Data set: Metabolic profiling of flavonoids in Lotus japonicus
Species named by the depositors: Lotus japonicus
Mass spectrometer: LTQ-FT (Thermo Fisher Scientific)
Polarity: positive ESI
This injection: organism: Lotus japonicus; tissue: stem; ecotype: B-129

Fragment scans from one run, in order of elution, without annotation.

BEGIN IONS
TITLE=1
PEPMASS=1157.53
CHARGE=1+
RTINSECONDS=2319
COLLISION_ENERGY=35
414.98 8
415.17 9
445.05 17
489.00 12
507.09 100
508.05 17
629.32 10
673.24 10
1011.42 19
1012.40 13
END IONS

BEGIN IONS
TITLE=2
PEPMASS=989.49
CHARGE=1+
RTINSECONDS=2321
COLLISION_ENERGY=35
453.13 64
471.18 100
488.91 20
489.21 18
615.11 40
633.06 39
650.97 19
791.12 18
826.70 38
826.97 32
END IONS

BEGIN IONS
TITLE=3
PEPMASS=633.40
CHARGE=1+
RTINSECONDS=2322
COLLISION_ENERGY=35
189.05 16
407.28 11
425.15 15
453.18 64
471.16 92
472.30 12
602.97 12
603.21 14
615.15 100
616.11 16
END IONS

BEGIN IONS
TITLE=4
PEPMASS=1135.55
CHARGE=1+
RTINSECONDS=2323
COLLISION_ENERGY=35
453.18 100
471.02 79
471.31 56
615.09 38
633.04 56
634.89 26
650.90 35
791.18 32
796.98 61
988.95 66
END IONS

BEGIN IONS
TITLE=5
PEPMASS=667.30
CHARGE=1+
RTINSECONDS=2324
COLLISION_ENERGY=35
452.13 14
478.04 9
495.95 8
510.14 73
511.08 23
617.17 8
630.96 5
635.16 100
636.18 37
649.11 5
END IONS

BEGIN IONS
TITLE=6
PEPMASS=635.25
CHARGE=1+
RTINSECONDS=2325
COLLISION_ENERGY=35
211.00 28
452.01 15
452.21 17
453.23 33
458.85 100
471.17 25
472.01 15
615.20 20
616.14 16
617.06 15
END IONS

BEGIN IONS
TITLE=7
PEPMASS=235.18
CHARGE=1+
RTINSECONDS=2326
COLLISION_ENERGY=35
85.96 100
86.92 5
195.01 2
END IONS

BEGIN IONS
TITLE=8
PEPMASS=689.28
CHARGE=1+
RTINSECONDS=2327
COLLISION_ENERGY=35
345.02 3
427.08 2
474.13 3
512.84 2
532.11 2
613.11 2
657.15 100
658.19 40
659.14 3
659.44 2
END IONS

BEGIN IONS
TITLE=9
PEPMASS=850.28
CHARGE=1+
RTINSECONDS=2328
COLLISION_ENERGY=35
417.00 82
478.96 50
508.97 37
509.91 55
558.97 44
572.09 100
675.04 46
757.01 77
819.83 64
832.00 52
END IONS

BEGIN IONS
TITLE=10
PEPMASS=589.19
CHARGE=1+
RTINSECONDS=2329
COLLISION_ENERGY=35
291.08 10
311.00 60
323.05 80
324.08 12
335.05 11
340.92 14
401.13 10
523.07 32
541.04 25
558.96 100
END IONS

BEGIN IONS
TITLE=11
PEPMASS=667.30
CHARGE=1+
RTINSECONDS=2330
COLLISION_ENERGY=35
452.11 13
477.95 10
478.18 7
495.99 8
510.03 73
511.05 16
617.09 8
631.11 9
635.06 100
636.13 34
END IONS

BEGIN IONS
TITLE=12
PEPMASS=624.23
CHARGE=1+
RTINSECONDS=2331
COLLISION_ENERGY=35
311.04 20
323.01 10
340.98 3
523.00 11
523.96 3
541.05 21
559.00 80
559.98 11
588.87 100
589.80 15
END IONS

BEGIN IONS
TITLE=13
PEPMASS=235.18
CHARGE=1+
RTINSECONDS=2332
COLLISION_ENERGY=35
85.94 100
86.87 5
END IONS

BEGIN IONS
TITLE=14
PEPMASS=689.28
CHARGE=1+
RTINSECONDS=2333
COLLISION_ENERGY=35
345.12 2
474.13 2
500.17 2
532.11 2
613.08 2
614.24 1
657.15 100
658.16 36
659.06 3
659.26 3
END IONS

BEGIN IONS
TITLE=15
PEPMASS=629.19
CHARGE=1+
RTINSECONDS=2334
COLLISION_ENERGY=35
525.12 4
543.13 16
544.13 5
567.10 13
581.05 10
585.13 100
586.13 30
599.09 4
611.08 65
612.05 15
END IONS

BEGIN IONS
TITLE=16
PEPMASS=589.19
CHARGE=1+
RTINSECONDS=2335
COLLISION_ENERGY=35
311.04 32
323.01 40
335.12 9
377.07 7
401.07 8
504.98 10
523.05 24
541.00 31
559.00 100
560.02 11
END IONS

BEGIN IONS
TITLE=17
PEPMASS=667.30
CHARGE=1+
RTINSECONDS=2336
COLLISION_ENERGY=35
452.14 16
477.88 8
478.12 7
495.97 11
510.04 72
511.01 16
630.92 7
631.14 9
635.14 100
636.18 39
END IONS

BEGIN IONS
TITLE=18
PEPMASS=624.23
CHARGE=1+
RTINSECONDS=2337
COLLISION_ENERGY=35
311.09 14
323.06 10
505.04 4
522.97 15
541.02 20
541.86 3
559.01 92
560.02 14
588.80 100
589.85 16
END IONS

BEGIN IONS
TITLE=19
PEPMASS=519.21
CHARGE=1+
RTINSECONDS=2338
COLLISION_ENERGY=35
209.03 6
232.90 12
251.01 16
307.12 5
325.09 59
342.93 100
367.09 8
426.96 13
483.04 15
501.07 77
END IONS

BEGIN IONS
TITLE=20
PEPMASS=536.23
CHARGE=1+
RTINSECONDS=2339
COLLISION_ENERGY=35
287.06 3
325.10 8
342.92 25
426.91 1
427.13 1
483.19 2
501.02 25
503.01 1
503.22 1
518.72 100
END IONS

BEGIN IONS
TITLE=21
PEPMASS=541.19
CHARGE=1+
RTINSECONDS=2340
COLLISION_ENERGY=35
291.00 6
303.08 5
365.11 100
366.12 15
407.15 9
479.14 24
480.14 7
481.14 8
505.03 5
523.14 15
END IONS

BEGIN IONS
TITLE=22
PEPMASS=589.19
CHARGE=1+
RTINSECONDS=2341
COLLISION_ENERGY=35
311.06 29
323.06 33
335.10 9
347.08 8
401.08 10
505.09 11
522.98 22
541.00 24
559.05 100
560.13 8
END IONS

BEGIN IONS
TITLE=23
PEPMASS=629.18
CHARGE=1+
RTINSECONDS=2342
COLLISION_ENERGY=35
543.12 17
544.07 7
567.13 13
568.15 5
581.11 10
585.09 100
586.13 32
599.15 9
611.11 86
612.01 28
END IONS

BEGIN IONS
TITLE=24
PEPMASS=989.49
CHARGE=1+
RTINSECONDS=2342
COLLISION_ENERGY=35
407.22 12
425.19 16
453.15 100
454.03 12
471.11 88
472.19 16
615.14 39
628.96 11
629.23 12
633.09 27
END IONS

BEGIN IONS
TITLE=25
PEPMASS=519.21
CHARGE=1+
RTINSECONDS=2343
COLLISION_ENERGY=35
215.04 7
233.01 14
250.91 16
251.08 18
325.09 80
342.96 100
426.89 9
427.12 9
483.04 24
501.07 97
END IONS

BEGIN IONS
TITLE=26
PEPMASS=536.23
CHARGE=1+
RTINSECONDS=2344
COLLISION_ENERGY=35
325.05 23
342.93 31
426.92 4
483.04 7
500.96 48
514.17 4
514.59 4
518.72 100
519.68 4
519.90 3
END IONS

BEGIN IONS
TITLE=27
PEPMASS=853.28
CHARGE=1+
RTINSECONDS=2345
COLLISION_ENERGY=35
286.99 100
432.96 97
555.01 3
572.01 4
572.97 10
594.79 3
594.99 2
689.17 2
706.94 4
833.21 2
END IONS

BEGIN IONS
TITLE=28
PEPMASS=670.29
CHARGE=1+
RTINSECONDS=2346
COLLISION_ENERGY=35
211.04 4
389.05 3
406.91 4
424.69 17
494.15 6
494.36 6
495.40 2
635.00 100
636.00 8
637.18 2
END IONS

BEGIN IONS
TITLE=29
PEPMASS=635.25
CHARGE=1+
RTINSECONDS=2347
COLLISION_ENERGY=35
193.07 24
211.08 100
211.95 7
212.19 7
230.95 8
387.02 11
388.84 13
406.77 7
407.08 9
617.13 11
END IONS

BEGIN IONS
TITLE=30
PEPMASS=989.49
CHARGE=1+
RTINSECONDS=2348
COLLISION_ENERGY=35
425.21 16
435.11 10
453.20 81
454.21 12
471.13 100
472.13 13
489.03 10
615.22 37
629.09 20
633.06 36
END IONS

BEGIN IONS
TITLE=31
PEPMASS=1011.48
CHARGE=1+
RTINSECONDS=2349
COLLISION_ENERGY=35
299.10 9
342.91 37
360.59 13
361.00 100
362.05 15
629.27 24
629.53 13
673.11 13
673.40 17
976.04 17
END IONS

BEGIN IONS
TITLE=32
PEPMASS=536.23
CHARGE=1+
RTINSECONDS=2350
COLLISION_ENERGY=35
325.04 29
342.92 41
390.02 10
407.17 100
408.10 16
483.04 12
501.01 65
514.12 20
514.70 21
518.69 89
END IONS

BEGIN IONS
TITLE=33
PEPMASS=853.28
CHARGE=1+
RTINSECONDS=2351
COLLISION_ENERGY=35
286.99 99
432.87 100
573.00 10
690.27 5
691.06 5
706.89 10
772.76 5
833.19 5
833.86 7
836.05 6
END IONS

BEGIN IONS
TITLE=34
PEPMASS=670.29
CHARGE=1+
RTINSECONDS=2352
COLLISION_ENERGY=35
211.02 4
406.78 5
424.79 23
453.20 6
494.23 4
511.01 5
635.01 100
636.14 49
637.18 28
638.17 4
END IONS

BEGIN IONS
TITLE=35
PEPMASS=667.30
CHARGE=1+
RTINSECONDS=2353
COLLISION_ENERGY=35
452.19 13
453.17 4
495.97 3
510.05 10
511.11 4
591.18 3
617.13 4
618.11 2
635.22 100
636.13 33
END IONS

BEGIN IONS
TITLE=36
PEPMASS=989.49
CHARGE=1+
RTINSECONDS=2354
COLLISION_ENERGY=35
407.27 15
425.18 18
453.15 92
471.11 100
489.13 14
611.07 14
614.74 15
615.16 46
629.07 29
633.06 43
END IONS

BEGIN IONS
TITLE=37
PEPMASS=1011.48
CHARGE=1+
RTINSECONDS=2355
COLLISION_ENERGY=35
343.00 29
360.93 100
629.24 30
629.45 27
673.30 62
674.24 16
720.99 16
721.22 16
722.15 15
976.19 24
END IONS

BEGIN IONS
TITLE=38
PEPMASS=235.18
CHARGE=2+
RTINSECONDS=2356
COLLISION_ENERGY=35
85.95 100
86.91 6
214.36 2
END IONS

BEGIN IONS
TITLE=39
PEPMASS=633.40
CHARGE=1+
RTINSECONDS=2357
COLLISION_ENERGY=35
189.09 11
425.27 13
452.16 11
453.14 66
454.16 16
471.14 100
472.19 12
603.12 20
615.14 79
616.20 11
END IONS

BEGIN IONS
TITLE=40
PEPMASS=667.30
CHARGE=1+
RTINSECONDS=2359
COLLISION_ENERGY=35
452.15 11
453.03 3
453.27 2
495.85 3
496.09 3
510.08 10
511.17 3
617.13 5
635.15 100
636.16 35
END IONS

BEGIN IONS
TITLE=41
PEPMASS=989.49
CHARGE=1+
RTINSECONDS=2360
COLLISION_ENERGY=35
453.19 72
471.10 100
488.96 15
615.11 38
629.06 20
633.02 53
650.69 17
650.99 17
791.04 18
826.87 30
END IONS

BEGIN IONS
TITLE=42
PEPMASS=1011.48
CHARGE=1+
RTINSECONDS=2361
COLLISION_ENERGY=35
342.87 12
343.07 11
361.01 100
362.03 10
629.28 46
630.32 12
630.54 12
673.27 58
674.25 13
976.14 11
END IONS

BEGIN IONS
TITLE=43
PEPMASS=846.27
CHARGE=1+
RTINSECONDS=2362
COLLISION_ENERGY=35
338.94 48
351.03 66
369.01 100
381.01 55
387.07 80
405.02 88
568.93 61
580.98 90
599.02 84
775.04 75
END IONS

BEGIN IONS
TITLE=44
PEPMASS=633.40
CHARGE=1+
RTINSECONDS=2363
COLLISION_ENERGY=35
189.05 18
425.18 17
453.17 52
471.15 100
472.08 12
603.06 17
615.03 62
615.30 68
616.04 10
616.31 11
END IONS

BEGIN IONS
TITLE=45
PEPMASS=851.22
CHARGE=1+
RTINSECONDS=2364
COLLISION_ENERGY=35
427.14 1
543.06 2
631.18 27
632.13 7
675.13 100
676.09 31
807.00 6
807.45 1
807.80 1
808.08 4
END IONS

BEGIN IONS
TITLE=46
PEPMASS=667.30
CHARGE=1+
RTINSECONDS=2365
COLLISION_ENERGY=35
452.11 11
453.26 2
495.99 3
510.05 10
511.04 3
591.02 3
616.98 4
617.18 4
635.13 100
636.12 34
END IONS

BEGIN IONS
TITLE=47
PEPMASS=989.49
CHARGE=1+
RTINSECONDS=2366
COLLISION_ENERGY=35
453.07 57
453.30 58
471.11 100
488.96 22
615.14 35
629.07 18
632.98 44
650.87 20
791.20 17
826.90 25
END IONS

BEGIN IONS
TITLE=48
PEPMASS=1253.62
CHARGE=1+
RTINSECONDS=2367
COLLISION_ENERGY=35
421.28 22
439.17 26
457.16 35
597.21 21
615.15 64
632.70 36
632.97 35
650.97 18
812.93 11
1107.04 100
END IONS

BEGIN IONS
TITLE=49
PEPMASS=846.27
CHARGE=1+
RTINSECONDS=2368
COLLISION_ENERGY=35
351.13 75
369.08 100
381.09 45
386.98 88
393.09 51
405.00 95
568.91 59
581.03 93
598.97 71
775.00 74
END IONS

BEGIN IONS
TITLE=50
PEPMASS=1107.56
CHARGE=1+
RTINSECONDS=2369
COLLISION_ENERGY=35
421.22 39
422.27 22
439.07 61
439.27 69
457.10 51
597.31 47
615.14 100
616.06 22
632.91 48
960.97 41
END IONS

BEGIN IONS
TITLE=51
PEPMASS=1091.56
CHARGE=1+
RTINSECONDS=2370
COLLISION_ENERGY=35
421.15 25
438.98 20
439.23 29
457.12 40
597.11 19
614.98 51
615.22 60
764.70 33
765.03 18
944.96 100
END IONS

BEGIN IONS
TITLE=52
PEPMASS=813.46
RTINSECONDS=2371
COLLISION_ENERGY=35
437.83 42
439.22 42
439.70 23
457.10 76
597.19 23
615.21 100
632.83 34
680.64 24
737.27 54
802.78 39
END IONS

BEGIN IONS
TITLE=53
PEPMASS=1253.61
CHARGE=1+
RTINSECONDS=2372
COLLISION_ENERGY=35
421.27 28
439.10 34
457.15 35
579.22 10
597.19 22
615.15 53
632.98 55
812.72 11
1106.85 94
1107.11 100
END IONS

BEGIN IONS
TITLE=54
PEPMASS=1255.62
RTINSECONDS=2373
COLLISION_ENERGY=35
421.30 28
439.02 33
439.29 34
457.18 48
615.15 94
616.13 48
632.91 47
634.00 36
1106.97 100
1107.88 77
END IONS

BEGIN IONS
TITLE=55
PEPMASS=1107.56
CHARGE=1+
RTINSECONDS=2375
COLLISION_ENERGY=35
421.28 64
439.19 68
457.06 46
597.17 49
614.64 26
615.13 100
632.72 28
633.03 30
650.96 31
1051.55 72
END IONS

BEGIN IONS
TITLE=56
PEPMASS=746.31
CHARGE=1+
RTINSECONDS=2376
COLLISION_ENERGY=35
267.08 2
359.22 1
517.02 4
517.26 4
535.10 26
552.95 2
693.06 4
711.09 100
712.15 2
728.78 2
END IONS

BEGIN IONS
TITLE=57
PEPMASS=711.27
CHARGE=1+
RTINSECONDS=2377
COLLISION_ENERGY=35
267.09 52
285.08 25
341.14 21
359.13 33
481.11 14
499.14 77
500.13 22
517.06 100
518.13 29
535.16 16
END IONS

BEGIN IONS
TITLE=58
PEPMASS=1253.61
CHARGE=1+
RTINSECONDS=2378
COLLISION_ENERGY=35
421.29 34
439.15 44
457.24 49
597.07 20
597.32 30
615.18 100
632.37 21
632.90 63
813.06 23
1106.97 91
END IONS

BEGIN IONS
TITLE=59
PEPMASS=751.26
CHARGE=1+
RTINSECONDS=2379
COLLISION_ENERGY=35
399.14 13
557.15 4
575.23 100
576.19 20
577.19 4
617.22 8
618.18 3
715.13 3
733.15 17
734.24 5
END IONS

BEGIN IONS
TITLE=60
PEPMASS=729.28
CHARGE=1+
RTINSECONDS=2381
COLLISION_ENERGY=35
414.93 66
415.99 13
444.47 5
444.87 10
644.83 10
662.77 25
663.65 8
663.93 5
692.87 100
693.78 22
END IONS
